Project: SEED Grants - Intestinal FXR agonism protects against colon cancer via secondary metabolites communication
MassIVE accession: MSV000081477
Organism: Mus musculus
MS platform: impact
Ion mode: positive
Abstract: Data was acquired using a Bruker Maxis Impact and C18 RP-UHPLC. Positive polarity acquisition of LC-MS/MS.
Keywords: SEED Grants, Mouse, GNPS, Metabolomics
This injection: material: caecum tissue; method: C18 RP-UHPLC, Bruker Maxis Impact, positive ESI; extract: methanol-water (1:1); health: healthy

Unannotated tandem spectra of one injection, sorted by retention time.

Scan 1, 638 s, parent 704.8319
117.0912 : 35, 175.1318 : 35, 186.1239 : 31, 313.2002 : 45, 331.2107 : 41, 351.2240 : 42, 380.2488 : 56, 389.2521 : 70, 438.2873 : 55, 447.2951 : 74, 505.3365 : 66, 506.3402 : 32, 525.3569 : 40, 554.3722 : 36, 563.3763 : 52, 621.4238 : 99, 679.4637 : 100, 680.4697 : 41

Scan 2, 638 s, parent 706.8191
233.1750 : 15, 331.2115 : 11, 371.2421 : 17, 380.2468 : 27, 389.2510 : 23, 409.2655 : 12, 409.7729 : 10, 438.2890 : 12, 438.7845 : 10, 447.2871 : 28, 467.3061 : 18, 505.3336 : 31, 554.3701 : 11, 563.3779 : 31, 621.4262 : 14, 622.4254 : 12, 680.4681 : 14, 706.8185 : 100

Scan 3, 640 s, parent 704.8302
117.0909 : 43, 157.1219 : 34, 175.1315 : 46, 233.1752 : 40, 389.2510 : 77, 429.2830 : 31, 438.2849 : 51, 447.2942 : 84, 448.2944 : 29, 467.3116 : 30, 496.3279 : 47, 505.3394 : 64, 525.3528 : 34, 563.3739 : 100, 621.4150 : 67, 622.4177 : 32, 641.4396 : 28, 679.4606 : 77

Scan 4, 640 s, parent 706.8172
157.1162 : 10, 380.2419 : 18, 389.2495 : 37, 438.2942 : 27, 438.7811 : 10, 447.2906 : 30, 467.3061 : 32, 467.8125 : 12, 496.3298 : 14, 505.3379 : 28, 563.3760 : 34, 564.3796 : 13, 612.9174 : 10, 621.4214 : 26, 622.4236 : 13, 679.4636 : 28, 680.4673 : 19, 706.8188 : 100

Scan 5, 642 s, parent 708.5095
389.2544 : 12, 409.7693 : 6, 438.2845 : 8, 439.2003 : 9, 495.2682 : 51, 496.2679 : 10, 551.3317 : 47, 552.3373 : 26, 553.3341 : 8, 583.8931 : 5, 607.3901 : 63, 608.3924 : 24, 663.4525 : 41, 664.4634 : 18, 679.4484 : 6, 706.1501 : 67, 706.4846 : 100, 706.8201 : 76

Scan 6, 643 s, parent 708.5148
389.2489 : 3, 439.2054 : 15, 467.3171 : 3, 495.2669 : 75, 496.2719 : 28, 497.2758 : 10, 551.3295 : 100, 552.3358 : 27, 553.3375 : 9, 607.3908 : 93, 608.3943 : 43, 609.3963 : 9, 663.4538 : 57, 664.4614 : 30, 665.4578 : 9, 706.1470 : 24, 706.4812 : 37, 706.8184 : 20

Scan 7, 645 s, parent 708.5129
383.1445 : 3, 439.2055 : 22, 440.2082 : 5, 495.2664 : 100, 496.2685 : 30, 497.2733 : 8, 551.3290 : 99, 552.3331 : 37, 553.3388 : 10, 607.3914 : 86, 608.3948 : 34, 609.3945 : 10, 663.4531 : 56, 664.4586 : 29, 665.4587 : 6, 706.1553 : 14, 706.4821 : 21, 706.8190 : 14

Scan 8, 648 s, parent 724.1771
115.0758 : 43, 215.1443 : 39, 233.1724 : 41, 389.2463 : 51, 409.7710 : 50, 438.2870 : 54, 447.2942 : 88, 467.3051 : 49, 467.8055 : 33, 496.3316 : 35, 505.3380 : 77, 525.8466 : 40, 554.3617 : 52, 563.3744 : 100, 583.4033 : 40, 621.4174 : 48, 679.4526 : 75, 680.4588 : 40

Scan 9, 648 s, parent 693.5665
132.9830 : 3, 134.0240 : 4, 169.0070 : 3, 204.0556 : 2, 275.1721 : 3, 295.1499 : 3, 315.2826 : 4, 331.1133 : 3, 341.3015 : 2, 353.2686 : 8, 354.0829 : 3, 527.2986 : 3, 691.5368 : 4, 693.5648 : 100

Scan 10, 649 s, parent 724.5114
117.0924 : 46, 157.1228 : 29, 175.1378 : 36, 233.1744 : 29, 331.2112 : 42, 351.2237 : 23, 380.2480 : 34, 389.2501 : 100, 409.2699 : 33, 438.2867 : 46, 447.2996 : 46, 496.3262 : 33, 505.3383 : 37, 563.3804 : 60, 564.3768 : 30, 583.8902 : 23, 621.4200 : 29, 679.4620 : 59

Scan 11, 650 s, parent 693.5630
175.0459 : 6, 176.0692 : 4, 212.9775 : 4, 284.8235 : 5, 293.2000 : 5, 299.0219 : 4, 315.8447 : 4, 353.2509 : 4, 353.2844 : 4, 389.1133 : 4, 417.2550 : 5, 693.5682 : 100

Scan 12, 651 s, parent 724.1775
117.0898 : 28, 157.1241 : 27, 175.1328 : 32, 233.1739 : 42, 331.2162 : 26, 371.2426 : 30, 389.2512 : 72, 409.2670 : 47, 438.2916 : 39, 447.2962 : 67, 467.3105 : 37, 496.3309 : 37, 505.3380 : 100, 506.3393 : 40, 563.3776 : 51, 583.3989 : 31, 621.4184 : 50, 679.4559 : 62

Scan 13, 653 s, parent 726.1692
117.0921 : 11, 175.1349 : 11, 197.1140 : 11, 389.2518 : 25, 409.7687 : 24, 429.2714 : 12, 438.2889 : 20, 438.7966 : 12, 447.2937 : 27, 467.3076 : 20, 505.3359 : 25, 525.3431 : 17, 554.3636 : 14, 563.3801 : 31, 564.3821 : 17, 621.4151 : 15, 679.4587 : 16, 726.1597 : 100

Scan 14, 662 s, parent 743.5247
117.0955 : 29, 157.1223 : 39, 175.1337 : 52, 331.2108 : 36, 351.2266 : 28, 380.2373 : 37, 389.2475 : 30, 438.2831 : 28, 467.2998 : 59, 496.3292 : 50, 505.3376 : 64, 525.3461 : 32, 563.3771 : 50, 583.4014 : 45, 621.4205 : 100, 670.4642 : 34, 679.4568 : 72, 737.5037 : 64

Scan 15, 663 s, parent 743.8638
117.0915 : 77, 175.1314 : 41, 233.1738 : 63, 331.2066 : 41, 389.2529 : 90, 438.2854 : 69, 447.2907 : 87, 467.3022 : 96, 467.8104 : 64, 496.3295 : 100, 505.3368 : 86, 525.3488 : 36, 563.3744 : 91, 621.4215 : 77, 679.4549 : 51, 680.4513 : 36, 737.5016 : 96, 738.5047 : 54

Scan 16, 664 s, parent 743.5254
115.0744 : 50, 117.0934 : 63, 175.1340 : 31, 233.1750 : 38, 387.2444 : 31, 389.2496 : 50, 438.2878 : 77, 447.2915 : 97, 448.3064 : 41, 496.8296 : 35, 505.3338 : 60, 554.3720 : 51, 563.3798 : 100, 583.8889 : 34, 621.4177 : 70, 679.4509 : 55, 680.4602 : 53, 737.5078 : 73

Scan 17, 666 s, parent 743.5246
117.0924 : 50, 186.1261 : 25, 233.1758 : 48, 371.2302 : 24, 389.2562 : 29, 438.2854 : 54, 447.2966 : 61, 467.3126 : 34, 505.3354 : 82, 506.3421 : 24, 525.3540 : 29, 563.3773 : 37, 621.4195 : 49, 622.4217 : 31, 679.4631 : 100, 680.4677 : 36, 737.4946 : 51, 738.5082 : 25

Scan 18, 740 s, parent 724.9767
431.8869 : 3, 582.0130 : 8, 602.0172 : 4, 619.9333 : 3, 639.9553 : 4, 663.9405 : 4, 681.9578 : 9, 682.9759 : 2, 683.9515 : 23, 685.9461 : 4, 685.9828 : 3, 701.9611 : 100, 702.9695 : 15, 703.9637 : 38, 711.9600 : 14, 713.9540 : 7, 714.9543 : 2, 724.9761 : 6

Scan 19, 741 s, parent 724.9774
110.0704 : 3, 169.0965 : 3, 250.9408 : 3, 582.0140 : 12, 602.0258 : 9, 637.9536 : 3, 645.9334 : 3, 663.9444 : 3, 681.9535 : 15, 683.9507 : 27, 685.9493 : 7, 701.9611 : 100, 702.9583 : 16, 703.9597 : 49, 704.9717 : 6, 711.9503 : 14, 713.9561 : 5, 724.9830 : 4

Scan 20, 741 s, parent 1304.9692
129.1039 : 2, 159.0870 : 2, 169.0980 : 3, 230.8905 : 3, 582.0310 : 2, 683.9563 : 18, 684.9515 : 4, 685.9473 : 7, 686.9518 : 3, 701.9592 : 100, 702.9631 : 16, 703.9583 : 48, 704.9573 : 5, 711.9575 : 9, 712.9727 : 4, 713.9545 : 5, 1150.8633 : 2, 1304.9692 : 21

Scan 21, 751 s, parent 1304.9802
230.1135 : 2, 509.7279 : 2, 622.0397 : 2, 681.9551 : 2, 683.9559 : 14, 684.9565 : 3, 685.8727 : 1, 685.9484 : 8, 701.9608 : 100, 702.9684 : 16, 703.3516 : 2, 703.9622 : 43, 704.9590 : 6, 705.9631 : 2, 711.9579 : 12, 713.9572 : 3, 875.0099 : 2, 1304.9851 : 20
